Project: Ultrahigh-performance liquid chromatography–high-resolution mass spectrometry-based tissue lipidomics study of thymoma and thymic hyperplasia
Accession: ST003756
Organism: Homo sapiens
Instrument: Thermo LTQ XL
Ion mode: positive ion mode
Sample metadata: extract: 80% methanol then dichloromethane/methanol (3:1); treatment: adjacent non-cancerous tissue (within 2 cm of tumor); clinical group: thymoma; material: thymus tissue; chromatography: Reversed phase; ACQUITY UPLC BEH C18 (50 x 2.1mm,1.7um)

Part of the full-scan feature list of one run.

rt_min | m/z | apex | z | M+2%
4.46 | 196.836 | 3.8e3 | - | -
4.46 | 513.766 | 3.4e3 | - | -
4.48 | 513.520 | 4.4e4 | 1 | -
4.48 | 196.833 | 1.6e4 | - | -
4.48 | 366.372 | 1.5e4 | 1 | -
4.48 | 283.741 | 1.4e4 | - | -
4.48 | 513.465 | 1.3e4 | - | -
4.48 | 429.253 | 6.2e3 | - | -
4.48 | 198.713 | 6.1e3 | - | -
4.48 | 198.716 | 6.0e3 | - | -
4.48 | 512.263 | 5.9e3 | 2 | -
4.48 | 965.815 | 5.3e3 | - | -
4.48 | 267.982 | 4.9e3 | - | -
4.48 | 512.215 | 4.1e3 | - | -
4.48 | 512.841 | 4.0e3 | 3 | -
4.48 | 512.225 | 3.5e3 | - | -
4.49 | 340.356 | 6.3e4 | 1 | -
4.49 | 512.462 | 3.5e4 | 1 | -
4.49 | 512.449 | 3.0e4 | 1 | -
4.49 | 512.547 | 2.7e4 | 1 | 15
4.49 | 705.720 | 1.7e4 | 1 | -
4.49 | 357.383 | 1.2e4 | - | -
4.49 | 198.718 | 9.7e3 | - | -
4.49 | 800.575 | 9.3e3 | - | -
4.49 | 513.452 | 8.6e3 | - | -
4.49 | 513.564 | 7.7e3 | - | -
4.49 | 794.861 | 6.1e3 | - | -
4.49 | 512.290 | 5.5e3 | 3 | -
4.49 | 512.269 | 4.5e3 | 2 | -
4.49 | 512.937 | 4.4e3 | - | -
4.49 | 512.811 | 3.6e3 | - | -
4.51 | 679.704 | 4.3e4 | 1 | -
4.51 | 512.231 | 4.0e3 | - | -
4.51 | 677.689 | 3.5e3 | - | -
4.51 | 174.127 | 3.3e3 | - | -
4.52 | 512.489 | 6.3e4 | - | -
4.52 | 273.493 | 9.0e3 | - | -
4.52 | 827.596 | 3.5e3 | - | -
4.56 | 385.414 | 6.1e3 | - | -
4.56 | 122.125 | 4.7e3 | - | -
4.57 | 513.493 | 1.4e4 | - | -
4.57 | 143.081 | 3.7e3 | - | -
4.59 | 149.128 | 3.7e3 | - | -
4.61 | 438.347 | 3.9e3 | - | -
4.62 | 462.145 | 6.5e4 | 1 | 10
4.62 | 802.592 | 1.3e4 | 1 | 12
4.62 | 196.836 | 7.2e3 | - | -
4.70 | 658.621 | 4.8e3 | - | -
4.71 | 151.061 | 1.2e4 | - | -
4.71 | 113.070 | 9.4e3 | - | -
4.73 | 429.404 | 7.3e4 | 1 | -
4.75 | 544.434 | 5.6e3 | 1 | -
4.77 | 177.033 | 6.3e4 | - | -
4.77 | 496.507 | 2.7e4 | 1 | -
4.77 | 698.496 | 6.2e3 | - | -
4.79 | 123.055 | 5.8e4 | - | -
4.79 | 426.311 | 3.8e3 | - | -
4.81 | 528.496 | 1.8e4 | 1 | -
4.81 | 385.344 | 8.0e3 | 1 | -
4.81 | 800.577 | 7.2e3 | - | -
4.81 | 152.070 | 4.2e3 | - | -
4.82 | 416.372 | 4.6e3 | - | -
4.84 | 198.720 | 4.2e3 | - | -
4.84 | 239.148 | 3.7e3 | - | -
4.86 | 516.424 | 4.6e4 | 1 | 4
4.86 | 100.111 | 2.7e4 | - | -
4.86 | 726.527 | 5.9e3 | 1 | -
4.86 | 801.581 | 3.4e3 | - | -
4.88 | 780.551 | 7.6e3 | 1 | -
4.88 | 574.423 | 6.7e3 | 1 | -
4.88 | 570.542 | 3.4e3 | - | -
4.91 | 628.585 | 1.3e4 | 1 | 16
4.91 | 115.086 | 3.5e3 | - | -
4.93 | 137.045 | 4.7e4 | - | -
4.93 | 205.085 | 7.0e3 | - | -
4.95 | 614.596 | 3.5e3 | - | -
4.97 | 464.371 | 5.7e3 | - | -
4.97 | 112.050 | 5.0e3 | - | -
4.99 | 826.591 | 7.2e3 | - | -
5.01 | 117.138 | 7.6e4 | - | -
5.01 | 172.133 | 1.1e4 | - | -
5.01 | 119.089 | 6.3e3 | - | -
5.01 | 494.564 | 5.5e3 | - | -
5.01 | 218.211 | 4.5e3 | - | -
5.04 | 547.518 | 2.1e4 | 1 | -
5.06 | 171.149 | 5.4e4 | - | -
5.06 | 652.632 | 1.3e4 | 1 | -
5.06 | 678.503 | 3.8e3 | - | -
5.06 | 686.554 | 3.7e3 | 1 | -
5.08 | 686.179 | 9.8e3 | 1 | 32
5.08 | 714.210 | 4.0e3 | 1 | -
5.10 | 907.256 | 3.7e3 | - | -
5.12 | 830.566 | 6.3e3 | - | -
5.14 | 652.548 | 4.6e3 | 1 | -
5.15 | 680.579 | 4.1e3 | - | -
5.17 | 626.212 | 7.3e3 | 1 | -
5.17 | 124.039 | 4.5e3 | - | -
5.17 | 831.569 | 3.8e3 | - | -
5.17 | 149.128 | 3.5e3 | - | -
5.19 | 331.339 | 5.4e3 | - | -
